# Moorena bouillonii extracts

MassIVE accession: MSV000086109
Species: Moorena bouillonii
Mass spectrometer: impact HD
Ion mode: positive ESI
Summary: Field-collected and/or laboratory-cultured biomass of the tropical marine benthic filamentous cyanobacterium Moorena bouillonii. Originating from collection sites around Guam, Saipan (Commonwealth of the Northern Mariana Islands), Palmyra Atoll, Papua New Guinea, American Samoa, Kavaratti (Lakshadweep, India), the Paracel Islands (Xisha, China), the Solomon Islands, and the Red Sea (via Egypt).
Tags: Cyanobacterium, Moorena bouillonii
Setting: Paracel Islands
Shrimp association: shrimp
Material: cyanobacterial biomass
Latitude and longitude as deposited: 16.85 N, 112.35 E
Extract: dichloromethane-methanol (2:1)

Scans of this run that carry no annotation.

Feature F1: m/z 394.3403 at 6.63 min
strong (>30%): 394.340
medium (5-30%): 134.072
weak (<5%): 323.251 322.244 135.075 324.254

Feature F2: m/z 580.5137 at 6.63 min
strong (>30%): 133.061 283.163 89.029 177.091
medium (5-30%): 423.326 580.515 141.140 578.531 284.165 195.105 239.133 85.069 577.554 196.113 134.065 178.094 469.280 413.217

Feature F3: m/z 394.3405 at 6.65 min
strong (>30%): 394.340
medium (5-30%): 134.072
weak (<5%): 323.250 322.244 135.075 324.255

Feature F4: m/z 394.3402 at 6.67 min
strong (>30%): 394.340
medium (5-30%): 134.072
weak (<5%): 323.250 322.243 135.075 324.254

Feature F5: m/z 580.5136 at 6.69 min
strong (>30%): 133.061 283.162 89.028 177.092
medium (5-30%): 423.326 195.104 578.528 580.515 239.133 85.070 577.553 141.140 134.065 313.261 284.168 151.074 273.229 424.331

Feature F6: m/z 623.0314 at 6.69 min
strong (>30%): 623.032 540.004 477.985
medium (5-30%): 558.015 547.396 393.964 475.991 407.272 455.982 413.972 541.008 415.966 519.363 621.469 331.945 548.400 211.040 603.458

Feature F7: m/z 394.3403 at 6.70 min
strong (>30%): 394.340
medium (5-30%): 134.072
weak (<5%): 323.250 322.243 135.075 324.254

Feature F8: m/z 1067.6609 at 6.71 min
strong (>30%): 1067.660
medium (5-30%): 616.393 1031.682
weak (<5%): 1032.688 224.149 262.127 210.132 617.395 1033.685 503.307 376.202 438.269 1034.686 474.290 489.291 225.153 196.115 504.311

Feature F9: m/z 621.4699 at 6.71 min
strong (>30%): 540.004 477.985 547.394 558.015
medium (5-30%): 393.965 519.362 407.271 475.990 455.983 621.469 415.967 548.398 413.971 211.040 603.460 331.945 541.007 289.931

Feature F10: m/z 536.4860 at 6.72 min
strong (>30%): 239.134 133.061 89.029
medium (5-30%): 177.091 195.103 240.138 151.074 379.297 119.059 444.369 534.502 533.381 85.070 310.335 157.078 171.096 209.114 134.064

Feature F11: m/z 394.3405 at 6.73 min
strong (>30%): 394.340
medium (5-30%): 134.072
weak (<5%): 323.250 322.243 135.075 324.255

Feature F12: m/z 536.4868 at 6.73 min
strong (>30%): 239.134 133.061 89.029
medium (5-30%): 177.092 195.103 444.371 240.137 209.115 533.378 379.298 159.094 151.074 157.078 177.143 145.077 119.059 85.069 310.336

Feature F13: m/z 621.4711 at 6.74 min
strong (>30%): 540.004 519.363 477.986 558.016
medium (5-30%): 547.395 407.271 393.964 621.469 475.991 455.984 520.368 211.041 415.966 541.007 413.970 331.944 603.458 138.004

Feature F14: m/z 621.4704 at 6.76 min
strong (>30%): 540.004 519.363 477.986 558.015
medium (5-30%): 547.395 520.367 393.965 621.469 475.990 455.984 407.271 413.972 415.967 548.400 541.008 211.041 603.461 351.952

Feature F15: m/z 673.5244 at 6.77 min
strong (>30%): 673.524
medium (5-30%): 670.651 671.656
weak (<5%): 445.309 402.286 671.491 416.286 223.046 401.287 398.393 418.284 132.078 670.568 283.252 670.502 355.062 400.281 585.565

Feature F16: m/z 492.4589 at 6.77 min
strong (>30%): 195.104 133.061 89.029 209.097
medium (5-30%): 398.276 322.190 357.255 151.074 177.092 434.249 426.274 335.272 308.191 85.069 196.107 490.406 107.043 400.272

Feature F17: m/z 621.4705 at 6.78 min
strong (>30%): 540.004 519.363 477.985 558.015
medium (5-30%): 520.367 393.963 455.982 475.989 621.468 413.972 407.271 331.943 415.966 541.007 211.040 603.459 351.953 289.932

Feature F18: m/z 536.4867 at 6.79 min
strong (>30%): 133.061 239.133 89.029 444.369
medium (5-30%): 177.093 157.079 195.102 171.096 533.379 145.077 161.110 119.059 197.114 105.042 107.057 147.093 159.095 240.136

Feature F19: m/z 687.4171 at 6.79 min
strong (>30%): 687.416
medium (5-30%): 685.399
weak (<5%): 684.666 685.668 685.549 132.078 403.313 481.246 684.522 400.289 648.471 519.361 645.405 364.314 684.452

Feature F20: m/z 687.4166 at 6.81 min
strong (>30%): 687.416
weak (<5%): 684.667 685.401 685.554 685.670 481.242 400.291 685.610 684.388 684.508 364.314 403.315 684.451 645.405 648.484 684.555

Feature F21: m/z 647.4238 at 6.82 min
strong (>30%): 647.424
medium (5-30%): 535.296 591.359 479.232 536.298 592.364 645.406 645.515 423.168
weak (<5%): 480.235 593.364 537.300 367.101 587.433 559.395 424.170 644.636 644.507

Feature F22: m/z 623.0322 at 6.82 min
strong (>30%): 623.031 540.004 519.363 477.985
medium (5-30%): 558.015 475.990 520.367 393.964 455.983 331.944 415.968 413.971 541.008 351.951 621.471 457.980 353.949
weak (<5%): 289.932

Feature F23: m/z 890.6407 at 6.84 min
strong (>30%): 890.641
medium (5-30%): 473.332 854.663
weak (<5%): 360.243 210.131 609.271 855.666 633.389 451.348 632.387 474.333 888.627 887.570 591.261 317.209 777.555 610.278 608.261

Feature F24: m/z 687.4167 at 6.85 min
strong (>30%): 687.416
medium (5-30%): 684.668
weak (<5%): 685.673 684.388 685.397 685.547 685.450 364.311 684.507 132.076 400.290 684.565 481.245

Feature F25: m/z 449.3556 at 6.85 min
strong (>30%): 449.356 182.134 200.146 313.229 267.231
medium (5-30%): 149.000 132.077 295.227 86.064 320.249 151.075 338.260 337.225 183.137 384.262 89.030 366.332 268.232

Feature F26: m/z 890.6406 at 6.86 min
strong (>30%): 890.641
medium (5-30%): 473.332 854.661 360.243
weak (<5%): 317.210 855.668 609.270 210.132 474.336 451.348 632.389 633.392 777.555 591.261 887.568 610.274 452.353 888.625

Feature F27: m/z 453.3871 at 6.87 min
strong (>30%): 453.387
medium (5-30%): 182.134 200.147 313.228 267.230
weak (<5%): 86.065 132.077 295.227 320.249 451.352 384.260 450.361 314.232 338.259 268.234 398.279 170.133 201.152

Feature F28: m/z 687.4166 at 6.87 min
strong (>30%): 687.417
medium (5-30%): 684.667 684.387 685.672 685.395 400.289 684.511
weak (<5%): 685.439 364.313 132.077 685.533 685.582 684.461 657.333 648.476 599.573 683.388 86.064

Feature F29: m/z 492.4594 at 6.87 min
strong (>30%): 195.104 133.061 89.029
medium (5-30%): 209.097 151.073 177.091 85.070 398.274 434.250 196.107 420.324 322.187 134.064 335.270 107.042
weak (<5%): 141.138 426.271 462.250

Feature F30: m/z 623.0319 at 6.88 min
strong (>30%): 623.033 540.005 477.985
medium (5-30%): 558.015 475.990 455.984 393.965 413.971 415.967 541.009 331.944 351.951 457.978 289.931
weak (<5%): 559.020 290.918

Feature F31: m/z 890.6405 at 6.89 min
strong (>30%): 890.640
medium (5-30%): 854.664 473.332 360.243
weak (<5%): 855.667 317.210 474.335 609.271 451.349 210.132 777.556 591.260 856.668 361.247 452.352 440.286 404.308 887.568

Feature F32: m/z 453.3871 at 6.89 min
strong (>30%): 453.387
medium (5-30%): 182.134 200.147 313.229
weak (<5%): 267.230 86.065 132.077 295.226 320.249 187.017 183.137 451.350 314.228 338.259 384.261 268.233 450.360 201.148

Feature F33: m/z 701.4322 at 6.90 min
strong (>30%): 701.432
weak (<5%): 699.419 698.682 699.685 698.588 699.556

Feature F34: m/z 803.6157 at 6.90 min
strong (>30%): 803.615
medium (5-30%): 473.331 360.243
weak (<5%): 320.173 474.335 690.529 317.209 361.246 451.348 801.625 691.531 491.339 222.131 475.308 800.624 475.333 335.221 489.326

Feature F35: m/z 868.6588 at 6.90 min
strong (>30%): 451.348
medium (5-30%): 452.352 295.226 313.238 433.338 320.249 267.230 182.134 338.260
weak (<5%): 453.354 593.276 200.146

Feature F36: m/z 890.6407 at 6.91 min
strong (>30%): 890.640
medium (5-30%): 854.663 473.331 855.666
weak (<5%): 360.243 317.211 474.335 451.349 609.270 856.668 452.352 210.132 591.260 361.247 777.556 741.577 440.285 404.308

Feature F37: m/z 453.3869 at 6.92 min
strong (>30%): 453.387
medium (5-30%): 182.134 200.146 267.230
weak (<5%): 313.234 295.227 132.076 86.065 320.249 451.349 183.137 384.258 187.016 338.259 268.232 201.150 314.239 296.231

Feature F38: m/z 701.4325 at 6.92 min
strong (>30%): 701.432
weak (<5%): 698.682 699.688 473.329

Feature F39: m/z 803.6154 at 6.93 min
strong (>30%): 803.615
medium (5-30%): 473.332 360.243
weak (<5%): 320.174 474.335 317.210 690.532 361.245 451.347 801.616 490.332 222.132 475.317 691.532 489.327 335.222 321.178 731.555

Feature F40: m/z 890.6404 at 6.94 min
strong (>30%): 890.640
medium (5-30%): 854.664 473.332 855.666 360.243
weak (<5%): 451.348 317.210 474.335 591.259 609.271 452.353 210.132 856.669 777.554 361.247 404.307 610.274 440.286

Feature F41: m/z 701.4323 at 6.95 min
strong (>30%): 701.432
weak (<5%): 698.680 699.684

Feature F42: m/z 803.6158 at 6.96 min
strong (>30%): 803.615
medium (5-30%): 473.331 360.243 320.174
weak (<5%): 474.336 451.350 690.530 361.247 317.209 124.060 222.131 475.312 691.534 661.439 489.325 801.615 452.353 490.333

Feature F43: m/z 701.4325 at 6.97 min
strong (>30%): 701.432
weak (<5%): 698.683

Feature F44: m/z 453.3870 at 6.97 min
strong (>30%): 453.387
medium (5-30%): 182.134 200.146
weak (<5%): 267.230 86.065 313.238 295.227 132.077 320.249 183.137 451.348 268.232 384.261 338.258 187.018 201.151

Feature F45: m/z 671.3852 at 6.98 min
strong (>30%): 671.385
weak (<5%): 311.284 283.251 668.566 669.565 668.622

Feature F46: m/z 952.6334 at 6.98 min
strong (>30%): 952.633
medium (5-30%): 916.657 479.381 917.659 501.365 918.656
weak (<5%): 451.348 480.384 388.275 919.655 502.367 345.242 452.351 803.572 949.687 481.384 438.266 389.277

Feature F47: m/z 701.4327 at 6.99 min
strong (>30%): 701.432
weak (<5%): 698.684 699.415 699.684

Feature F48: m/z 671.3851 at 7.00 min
strong (>30%): 671.385
weak (<5%): 311.285 283.251 668.561

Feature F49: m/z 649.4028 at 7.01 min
strong (>30%): 537.275 593.339 387.165 649.402 538.279 481.210 363.164
medium (5-30%): 594.342 331.101 495.262 388.168 307.099 425.146 482.214 175.092 364.167 419.228 439.200

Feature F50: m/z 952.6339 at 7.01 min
strong (>30%): 952.634
medium (5-30%): 916.656 479.382 917.659 501.363 918.657
weak (<5%): 480.386 451.348 388.275 919.657 345.244 949.697 502.371 948.687 481.386 210.132 671.386 323.258

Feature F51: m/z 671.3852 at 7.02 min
strong (>30%): 671.385

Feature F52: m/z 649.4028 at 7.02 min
strong (>30%): 537.274 593.338 387.165 649.402 538.277 481.210 363.164
medium (5-30%): 594.342 331.100 495.262 388.169 307.099 425.146 482.213 175.091 439.198 419.229 364.168

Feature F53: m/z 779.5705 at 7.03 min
strong (>30%): 779.571 473.332
medium (5-30%): 743.595 360.243 474.335 451.348 744.598
weak (<5%): 313.238 361.246 295.225 452.350 132.077 630.508 745.597 317.211 101.043 491.343 666.486

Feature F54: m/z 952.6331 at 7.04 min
strong (>30%): 952.634
medium (5-30%): 916.656 917.660 479.380 918.657 480.385
weak (<5%): 501.365 451.346 949.691 388.277 919.661 948.691 452.349 671.390 345.240 481.389 949.611 502.370

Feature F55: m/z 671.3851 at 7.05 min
strong (>30%): 671.385
weak (<5%): 311.284 283.252

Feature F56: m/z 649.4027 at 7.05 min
strong (>30%): 537.275 593.339 387.165 481.211 538.278 649.403
medium (5-30%): 363.164 594.341 425.146 331.100 482.214 495.262 388.169 307.099 439.200 175.091 539.280 369.081

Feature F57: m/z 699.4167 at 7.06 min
strong (>30%): 699.417
weak (<5%): 697.551 311.284

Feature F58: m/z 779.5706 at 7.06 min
strong (>30%): 779.571 473.332
medium (5-30%): 743.594 360.243 474.334 744.597 451.349
weak (<5%): 101.041 361.246 745.599 630.506 452.352 491.340 317.211 475.339 222.131 132.078 313.238

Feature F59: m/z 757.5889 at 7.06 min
strong (>30%): 451.348 452.352
medium (5-30%): 295.226 313.238 267.229 182.135 433.338 320.249 170.133 132.077 338.260 200.146 86.065 296.229
weak (<5%): 314.243 453.354 570.427 423.356

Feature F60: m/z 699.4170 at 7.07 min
strong (>30%): 699.417
weak (<5%): 697.551

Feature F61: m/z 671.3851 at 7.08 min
strong (>30%): 671.385
weak (<5%): 668.563 355.062 283.251 311.284 669.567

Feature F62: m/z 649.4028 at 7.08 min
strong (>30%): 537.275 593.339 481.210 387.165 538.278
medium (5-30%): 649.403 363.164 594.342 425.146 331.100 482.214 495.263 307.099 388.168 647.423 439.199 369.081 175.091

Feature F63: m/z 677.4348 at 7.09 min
strong (>30%): 621.370 565.306 547.296 415.197 491.232 677.434 603.359 622.373 566.310
medium (5-30%): 509.242 548.299 659.425 359.133 492.235 604.363 471.262 435.167 416.201

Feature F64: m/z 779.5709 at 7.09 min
strong (>30%): 779.570 473.331
medium (5-30%): 743.594 360.243 474.335 744.597 101.042
weak (<5%): 361.246 630.507 745.599 491.344 451.348 335.221 317.209 475.338 222.130

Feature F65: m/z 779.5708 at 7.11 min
strong (>30%): 779.570 473.331 743.594
medium (5-30%): 360.243 744.597 474.334 101.042
weak (<5%): 361.246 745.600 630.507 491.343 335.221 475.337 451.349 317.210 776.623

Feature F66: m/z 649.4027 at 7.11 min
strong (>30%): 537.274 647.424 481.212 425.146 593.340 538.278 575.463
medium (5-30%): 482.214 547.396 369.082 576.467 594.344 535.295 649.407 407.272 387.165 591.358 426.147

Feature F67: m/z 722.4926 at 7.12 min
strong (>30%): 677.434 621.371 565.306 678.437 622.374
medium (5-30%): 547.297 603.362 415.198 566.311 491.232 659.422 679.444 471.260 509.242 604.363 548.300 660.430 623.379

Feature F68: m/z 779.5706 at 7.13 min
strong (>30%): 779.570 473.331 743.593
medium (5-30%): 360.243 101.042 744.596 474.335
weak (<5%): 745.601 361.247 491.342 630.505 317.209 451.350 475.338 222.131 335.222 102.099

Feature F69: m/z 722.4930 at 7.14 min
strong (>30%): 677.434 621.370 565.307 678.438 622.374
medium (5-30%): 415.197 603.359 547.296 566.310 659.422 491.230 471.262 679.440 604.364 548.299 509.242 660.427 623.373

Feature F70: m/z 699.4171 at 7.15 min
strong (>30%): 699.417
weak (<5%): 699.770

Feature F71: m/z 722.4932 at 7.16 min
strong (>30%): 677.434 621.370 678.438 565.307 622.374
medium (5-30%): 547.296 603.360 415.198 566.311 659.423 491.230 471.262 679.439 604.361 509.241 548.298 623.377 660.426

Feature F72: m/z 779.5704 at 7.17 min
strong (>30%): 779.570 473.331 743.592
medium (5-30%): 101.042 360.242 744.596 474.335
weak (<5%): 491.341 361.246 745.603 451.347 630.507 776.622 102.099 475.338 335.221 317.209 102.044

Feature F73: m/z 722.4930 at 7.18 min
strong (>30%): 677.434 621.370 678.437 565.306 622.374
medium (5-30%): 547.296 603.360 415.198 566.310 491.233 659.422 471.261 679.440 509.242 604.361 660.427 623.377 548.300

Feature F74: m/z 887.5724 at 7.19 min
strong (>30%): 591.260 609.270 592.263
medium (5-30%): 887.571 610.273 608.263 531.238 869.560 593.266 885.557 559.233 549.249 870.565 210.131
weak (<5%): 607.255 611.276 548.240 532.239
